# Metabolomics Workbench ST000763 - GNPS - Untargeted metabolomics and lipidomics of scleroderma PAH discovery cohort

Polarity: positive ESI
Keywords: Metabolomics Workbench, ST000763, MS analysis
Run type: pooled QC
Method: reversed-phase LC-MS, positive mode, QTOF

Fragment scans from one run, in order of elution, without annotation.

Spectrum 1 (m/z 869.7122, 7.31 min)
data:
  811.6641: 100
  184.0725: 17
  869.7166: 15
  811.5970: 9

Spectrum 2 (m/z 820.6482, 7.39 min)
data:
  762.5971: 100
  184.0735: 44
  761.5431: 24
  679.5624: 13
  637.5551: 4

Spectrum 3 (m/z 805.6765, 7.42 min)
data:
  805.6722: 100
  184.0730: 19
  746.5988: 3
  747.6132: 2
  795.6234: 2
  796.6397: 1
  622.6132: 1
  773.6571: 1
  664.5690: 1
  776.0969: 1
  774.6584: 1
  788.6127: 1
  789.6186: 1
  598.5908: 1

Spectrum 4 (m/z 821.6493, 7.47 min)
data:
  821.6453: 100
  762.5743: 21
  638.5837: 10
  763.6031: 4
  184.0739: 1

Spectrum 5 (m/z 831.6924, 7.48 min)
data:
  831.6871: 100
  773.6503: 33
  184.0734: 22

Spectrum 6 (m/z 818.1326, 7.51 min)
data:
  799.6641: 100
  814.6461: 83
  184.0736: 75
  759.5694: 71
  813.6202: 49
  760.6042: 46
  760.5669: 26
  813.6978: 23
  788.5975: 21
  810.5944: 21
  799.7000: 20
  185.0747: 19
  762.5696: 17
  814.6848: 17
  812.6022: 16
  800.6469: 14
  777.5397: 14
  814.6193: 14
  638.5664: 12
  800.6687: 11
  795.6074: 11
  664.5844: 10

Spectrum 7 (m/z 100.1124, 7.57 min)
data:
  55.0579: 100
  83.0875: 82
  100.1145: 76
  53.0430: 4

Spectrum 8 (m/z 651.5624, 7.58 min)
data:
  651.5613: 100
  534.5214: 40
  59.0639: 26
  552.5376: 15
  264.2706: 13
  516.5021: 10
  633.6175: 8
  552.5202: 6
  261.0993: 6
  282.2821: 3
  356.3027: 3
  633.5876: 3
  100.1148: 2
  252.2762: 2

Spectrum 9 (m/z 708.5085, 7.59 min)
data:
  708.5108: 100
  663.4529: 77
  607.3890: 42
  551.3241: 25
  495.2661: 20
  667.2408: 6
  439.2012: 5

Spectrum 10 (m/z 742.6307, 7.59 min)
data:
  742.6273: 100
  100.1133: 23
  184.0731: 16
  337.2791: 10
  406.3110: 6
  707.5051: 4
  601.5250: 4
  601.5527: 3
  689.5191: 2
  641.4705: 2
  641.5098: 2
  460.2870: 2
  699.4945: 1
  682.4766: 1
  627.5218: 1
  83.0875: 1
  579.5325: 1
  579.5478: 1
  164.0100: 1
  406.2851: 1
  86.1043: 1

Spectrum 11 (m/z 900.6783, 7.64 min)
data:
  900.6788: 100
  813.6863: 40
  184.0737: 15
  842.6577: 2
  840.5936: 1
  602.3582: 1

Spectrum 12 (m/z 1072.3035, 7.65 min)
data:
  1072.3195: 100
  429.0865: 29
  355.0731: 25
  371.1034: 17
  445.1281: 16
  281.0530: 15
  1037.2834: 13
  445.1125: 5
  355.0592: 4
  341.0258: 4
  593.1568: 3
  503.0893: 3
  266.9944: 1

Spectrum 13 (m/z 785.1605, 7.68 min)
data:
  184.0721: 100
  643.5916: 39
  782.5556: 22
  759.5741: 17
  753.5665: 13
  626.5711: 12
  782.5912: 9
  124.9980: 9
  760.6053: 9

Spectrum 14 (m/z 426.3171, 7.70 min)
data:
  426.3190: 100
  417.3142: 16
  162.9473: 15
  264.2698: 11
  100.1124: 7
  222.0196: 4
  118.9222: 2
  184.0709: 2
  408.3128: 2
  404.3257: 1
  346.2229: 1
  136.9312: 1
  69.0752: 1
  307.2066: 1
  83.0851: 1
  104.1079: 1
  86.0986: 1
  294.1951: 1

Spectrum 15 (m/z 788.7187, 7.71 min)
data:
  184.0732: 100
  185.0763: 37
  770.6609: 14
  786.1514: 7
  125.0002: 5

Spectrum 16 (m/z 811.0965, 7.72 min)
data:
  751.5782: 100
  627.5855: 70
  184.0728: 22
  626.5870: 11
  750.5765: 10
  752.5755: 5
  786.6004: 4
  808.5753: 4

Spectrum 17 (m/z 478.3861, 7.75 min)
data:
  88.1136: 100
  478.3846: 77
  88.0770: 17
  426.3214: 7
  409.3249: 5
  418.3250: 5
  461.2990: 4

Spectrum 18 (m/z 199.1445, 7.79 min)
data:
  157.9760: 100
  199.1436: 67
  98.9666: 29
  158.0128: 17
  157.1033: 12
  98.9787: 11
  84.0803: 6
  98.9741: 4
  54.9914: 3

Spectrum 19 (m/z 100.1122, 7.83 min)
data:
  55.0580: 100
  83.0880: 73
  100.1148: 70
  53.0414: 3

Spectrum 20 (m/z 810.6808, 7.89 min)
data:
  792.6684: 100
  630.6172: 45
  184.0727: 37
  264.2683: 23
  751.5748: 22
  612.6082: 12
  627.5827: 9
  648.6324: 5
  669.6100: 4

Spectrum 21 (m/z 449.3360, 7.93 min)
data:
  449.3408: 100
  59.0629: 47
  420.3206: 13
  419.8112: 12
  428.8117: 5
  428.3181: 5
  366.2108: 4
  264.2698: 3
  162.9466: 2
  411.3094: 2

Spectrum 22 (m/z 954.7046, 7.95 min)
data:
  954.6961: 100
  872.6496: 11
  813.5620: 10
  867.6490: 6
  867.6799: 4
  937.7371: 4
  59.0642: 3
  262.0496: 2
  823.6717: 2
  184.0751: 2
  220.1753: 1
  936.8177: 1
  923.6281: 1
  894.5889: 1
  872.5968: 1
  872.6983: 1
  824.6604: 1
  731.5858: 1
  254.2415: 1

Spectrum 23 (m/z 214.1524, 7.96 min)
data:
  197.1278: 100
  214.1559: 72
  155.0808: 38
  127.0880: 37
  113.0346: 28
  154.9776: 9
  85.0444: 5

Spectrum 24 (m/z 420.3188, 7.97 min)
data:
  420.3186: 100
  411.3107: 17
  162.9445: 16
  325.0396: 13
  264.2685: 9
  313.0030: 6
  222.0192: 5
  57.0724: 4
  319.1904: 4
  294.9945: 3
  322.9980: 3
  251.1383: 2
  403.1487: 2
  392.3064: 2
  118.9210: 2
  295.0030: 2
  288.1921: 2
  93.0667: 1
  329.1580: 1
  321.1894: 1
  250.2533: 1
  86.0955: 1

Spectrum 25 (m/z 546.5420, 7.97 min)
data:
  546.5424: 100
  151.0956: 34
  347.3115: 11
  89.0603: 5
  100.1109: 2
  463.2910: 2
  133.0849: 2
  463.2256: 2
  149.1317: 1

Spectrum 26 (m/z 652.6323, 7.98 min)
data:
  652.6328: 100
  355.2850: 40
  379.2821: 32
  575.4977: 22
  547.4714: 18
  407.3136: 16
  519.4394: 13
  635.5449: 13
  435.3519: 12
  603.5288: 12
  59.0632: 11
  381.2968: 9
  337.2843: 6
  634.6157: 6
  617.5393: 5
  339.2910: 5
  245.2308: 5
  263.2383: 4
  355.3164: 4
  635.3685: 4
  239.2346: 3
  547.4924: 3

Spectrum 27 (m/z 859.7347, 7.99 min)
data:
  801.6835: 100
  184.0722: 20
  764.5892: 5
  640.5961: 3

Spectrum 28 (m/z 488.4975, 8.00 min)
data:
  488.5046: 100
  107.0719: 40
  471.3322: 19
  289.2773: 19
  343.1968: 15
  89.0619: 13
  275.2578: 9
  428.3234: 8
  303.2903: 7
  471.4763: 6
  471.4671: 6
  430.3846: 5
  471.4966: 5
  458.3273: 4
  359.1960: 3
  359.2262: 3
  321.2494: 3
  133.0896: 2
  303.2997: 2
  133.0787: 2
  359.2124: 1
  88.1169: 1

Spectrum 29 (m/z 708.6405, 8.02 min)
data:
  88.1141: 100
  88.0772: 85
  603.5914: 59
  663.4470: 50
  607.3873: 26
  495.2662: 25
  621.5976: 20
  602.5934: 16
  673.5740: 14
  691.4684: 12
  551.3281: 12
  262.2476: 8
  263.2584: 8
  70.0685: 6
  551.3088: 6
  690.5406: 6
  620.5957: 6
  609.5765: 6
  667.2574: 4
  593.5233: 4
  268.2613: 4
  264.2691: 4

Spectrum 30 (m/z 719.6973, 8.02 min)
data:
  602.5862: 100
  620.5952: 32
  719.7006: 23
  262.2538: 22
  584.5795: 7
  321.2124: 5
  659.4957: 4
  280.2645: 4

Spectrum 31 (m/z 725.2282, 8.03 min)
data:
  725.2299: 100
  59.0633: 28
  626.5952: 23
  643.5195: 8
  590.5956: 6
  666.4554: 3

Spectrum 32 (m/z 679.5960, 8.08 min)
data:
  679.5916: 100
  59.0633: 23
  580.5922: 3
  602.5229: 2
  382.3025: 2
  381.3010: 2
  380.2864: 2
  602.5831: 2
  379.2852: 2
  603.5888: 2
  581.5416: 1
  662.5408: 1
  579.5873: 1
  262.2531: 1

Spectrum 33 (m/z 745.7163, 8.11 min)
data:
  628.6011: 100
  646.6084: 36
  745.7136: 27
  264.2685: 12
  610.5935: 11
  262.2525: 8

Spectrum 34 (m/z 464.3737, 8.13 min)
data:
  74.0976: 100
  447.1243: 97
  343.0103: 83
  343.0365: 27
  434.3351: 23
  73.0510: 13
  83.0885: 7
  147.0671: 4

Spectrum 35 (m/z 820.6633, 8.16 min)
data:
  762.5900: 100
  184.0735: 73
  185.0765: 20
  761.6343: 19
  802.6690: 19
  815.7037: 18
  817.7040: 16
  186.0762: 14
  637.6292: 11
  816.6816: 11
  815.6810: 9
  803.6859: 8
  803.7119: 8
  760.5763: 5
  188.0852: 5
  635.5906: 5
  635.3865: 5
  187.0782: 5
  816.7271: 4
  801.7012: 4
  761.6066: 3
  802.7495: 3

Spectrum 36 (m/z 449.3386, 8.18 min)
data:
  449.3340: 100
  59.0631: 65
  410.3319: 54
  419.3419: 53
  206.0458: 29
  428.8385: 17
  428.3264: 14
  308.2041: 7
  287.2177: 7
  428.3600: 6
  162.9526: 5

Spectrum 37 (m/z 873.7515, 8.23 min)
data:
  815.6967: 100
  873.7465: 17
  184.0730: 17

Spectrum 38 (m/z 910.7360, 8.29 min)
data:
  852.6827: 100
  492.3716: 13
  184.0736: 8
  850.6460: 4

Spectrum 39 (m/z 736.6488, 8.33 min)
data:
  736.6409: 100
  100.1135: 14
  701.5693: 6
  431.2845: 5
  619.6282: 5
  637.6362: 3
  631.6336: 2
  179.0007: 2
  88.1146: 1
  649.6539: 1
  683.5746: 1
  369.3565: 1
  184.0719: 1
  636.6366: 1
  264.2664: 1
  637.6080: 1
  676.4706: 1
  719.5773: 1
  648.6362: 1
  601.6174: 1
  74.0975: 1
  83.0868: 1

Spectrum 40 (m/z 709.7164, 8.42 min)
data:
  709.7122: 100
  604.5988: 69
  88.1136: 27
  622.6122: 19
  264.2690: 12
  586.5884: 6
  610.6102: 2

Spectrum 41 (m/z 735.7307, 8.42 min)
data:
  735.7310: 100
  630.6171: 61
  88.1133: 26
  648.6259: 23
  264.2689: 13
  612.6107: 5
  636.6242: 4
  282.2766: 2

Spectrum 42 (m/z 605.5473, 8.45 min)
data:
  236.2369: 100
  605.5409: 86
  237.2400: 72
  587.5942: 50
  264.2689: 32
  265.2722: 25
  575.5977: 16
  254.2480: 14
  255.2533: 13
  335.1743: 12
  224.2383: 9
  279.1129: 8
  603.6223: 8
  250.2526: 8
  283.2872: 8
  225.2374: 7
  493.1828: 7
  252.2619: 6
  369.3899: 5
  251.2567: 5
  368.3849: 5
  253.2708: 4

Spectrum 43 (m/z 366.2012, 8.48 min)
data:
  279.0937: 100
  366.1984: 31
  88.1124: 20
  223.1082: 10
  201.0484: 10
  283.1857: 5
  282.1767: 4
  100.1133: 4
  222.1278: 4
  222.0878: 4
  282.1902: 3

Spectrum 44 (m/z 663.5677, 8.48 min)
data:
  663.5601: 100
  369.3486: 57
  495.2659: 28
  551.3275: 27
  645.6320: 27
  607.3901: 13
  278.2849: 12
  295.2269: 11
  645.5880: 9
  645.5621: 8
  603.4772: 8
  439.2095: 8
  607.4129: 7
  383.1419: 7
  279.2850: 6
  233.2265: 4
  175.1488: 4
  446.3822: 4
  661.3286: 4
  627.6149: 3
  277.2284: 3
  562.4016: 3

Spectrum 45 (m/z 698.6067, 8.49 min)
data:
  369.3514: 100
  698.6036: 82
  663.5668: 11
  295.2274: 8
  277.2152: 3

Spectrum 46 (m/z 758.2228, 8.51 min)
data:
  758.2197: 100
  281.0508: 16
  503.1047: 13
  429.0875: 8
  341.0162: 7
  355.0700: 5
  415.0344: 5
  221.0846: 3
  147.0652: 2
  207.0331: 1
  326.9633: 1
  295.1039: 1
  184.0735: 1
  266.9990: 1
  475.0076: 1

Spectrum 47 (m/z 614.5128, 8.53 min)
data:
  614.5138: 100
  100.1130: 25
  579.5348: 12
  341.3045: 6
  597.4677: 4
  313.2749: 4
  263.2594: 3
  83.0887: 3
  579.3558: 3
  563.3410: 3
  521.2737: 2
  295.0280: 2
  266.2795: 2
  597.3800: 2
  579.4052: 2
  281.0107: 2
  55.0557: 2
  579.3782: 2
  238.9672: 1
  327.2949: 1
  267.0009: 1
  263.2436: 1

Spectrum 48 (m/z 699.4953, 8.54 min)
data:
  699.4878: 100
  601.5139: 24
  579.5310: 14
  370.3589: 3
  369.3545: 3
  682.2114: 2
  296.1100: 2
  295.1020: 2
  282.0562: 1
  120.9643: 1
  221.0895: 1
  331.1953: 1
  681.6448: 1

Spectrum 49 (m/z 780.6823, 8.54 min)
data:
  721.4747: 100
  745.6328: 71
  597.4902: 48
  507.3997: 27
  184.0723: 24
  475.3333: 19
  575.4946: 18
  597.4654: 16
  100.1135: 15
  744.6224: 15
  146.9807: 15
  715.5676: 13
  474.3263: 11
  389.3080: 11
  223.0444: 10
  763.6373: 7
  720.5533: 7
  605.5399: 7
  481.3846: 6
  535.4367: 6
  745.6783: 6
  132.1367: 6

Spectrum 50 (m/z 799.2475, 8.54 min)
data:
  799.2463: 100
  59.0634: 10
  184.0717: 9
  184.0825: 5

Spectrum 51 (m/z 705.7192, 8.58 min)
data:
  606.6239: 100
  705.7119: 31
  588.6133: 27
  645.5803: 14
  184.0721: 13
  266.2846: 12
  340.3518: 7
  100.1173: 6
  369.3528: 5
  186.0805: 4
  88.1115: 3
  337.2363: 3
  647.6350: 3

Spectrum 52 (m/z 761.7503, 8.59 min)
data:
  644.6330: 100
  184.0737: 42
  761.7501: 33
  662.6436: 32
  626.6275: 11
  744.5502: 10
  278.2843: 9
  264.2669: 8
  185.0769: 7
  337.2743: 4
  310.3093: 4
  339.2880: 3

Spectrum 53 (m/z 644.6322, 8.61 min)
data:
  644.6282: 100
  264.2674: 20
  278.2852: 8
  626.6206: 6
  459.2812: 5
  252.2647: 3
  296.2986: 2
  614.6210: 1
  266.2857: 1
  177.1136: 1
  642.5757: 1
  627.5024: 1
  262.2538: 1
  133.0891: 1
  282.2669: 1
  265.1675: 1

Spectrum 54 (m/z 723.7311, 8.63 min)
data:
  723.7322: 100
  618.6175: 58
  88.1138: 32
  636.6277: 23
  624.6246: 14
  264.2685: 11
  370.3541: 5
  600.6051: 5
  369.3520: 5
  606.6191: 3
  282.2794: 2

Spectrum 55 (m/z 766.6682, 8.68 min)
data:
  766.6678: 100
  88.1133: 13
  308.2936: 2
  581.5419: 2
  88.0771: 2
  361.2789: 1
  184.0741: 1
  707.5110: 1
  649.6262: 1
  577.5242: 1
  310.3135: 1
  625.5108: 1

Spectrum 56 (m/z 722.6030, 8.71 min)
data:
  369.3524: 100
  722.6002: 89
  705.5018: 29
  607.5659: 15
  687.5749: 11
  581.5403: 5
  635.5452: 5
  59.0624: 4
  161.1308: 4
  370.3560: 4
  579.5253: 4
  623.6311: 3
  337.2394: 3
  371.3549: 3
  705.5728: 3

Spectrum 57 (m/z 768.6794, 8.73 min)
data:
  768.6713: 100
  495.4042: 12
  467.3733: 10
  579.5320: 9
  88.1137: 9
  184.0732: 7
  627.5358: 6
  310.3116: 3
  709.5240: 2
  545.4608: 2
  282.2746: 1
  88.0775: 1
  361.2701: 1
  89.1169: 1
  669.6546: 1
  495.3367: 1
  389.3035: 1
  369.3551: 1
  766.1360: 1
  525.3755: 1
  547.4811: 1
  341.3100: 1

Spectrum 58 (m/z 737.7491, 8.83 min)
data:
  737.7456: 100
  632.6315: 86
  88.1134: 42
  650.6428: 30
  264.2680: 18
  614.6224: 8
  282.2772: 3
  638.6407: 3

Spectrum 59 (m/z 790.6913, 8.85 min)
data:
  790.6855: 100
  100.1125: 12
  605.5475: 6
  184.0733: 5
  730.5694: 2
  672.6215: 1
  673.6184: 1
  185.0753: 1
  772.5478: 1
  773.6008: 1
  83.0873: 1
  186.0817: 1
  788.1522: 1
  754.6096: 1
  632.6276: 1
  703.5624: 1

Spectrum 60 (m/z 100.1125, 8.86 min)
data:
  55.0579: 100
  83.0880: 76
  100.1148: 71
  53.0442: 4

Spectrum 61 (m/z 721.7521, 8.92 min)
data:
  721.7498: 100
  634.6484: 42
  88.1133: 27
  580.5400: 7
  616.6349: 7
  266.2832: 4
  658.6496: 3
  370.3542: 3
  369.3517: 3
  676.6567: 2
  451.2210: 2
  576.5091: 1
  184.0750: 1

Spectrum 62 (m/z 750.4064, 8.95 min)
data:
  709.3756: 100
  750.4101: 15

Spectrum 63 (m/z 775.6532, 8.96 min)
data:
  775.6478: 100
  658.6492: 57
  715.4540: 51
  676.6606: 23
  445.2096: 12
  184.0728: 10
  640.6416: 8
  262.2500: 6
  59.0646: 6
  264.2629: 3
  569.4398: 2
  757.5424: 2
  280.2668: 2
  716.4823: 2
  715.6665: 2
  221.0840: 2
  674.6475: 2
  290.2847: 2
  296.0989: 2
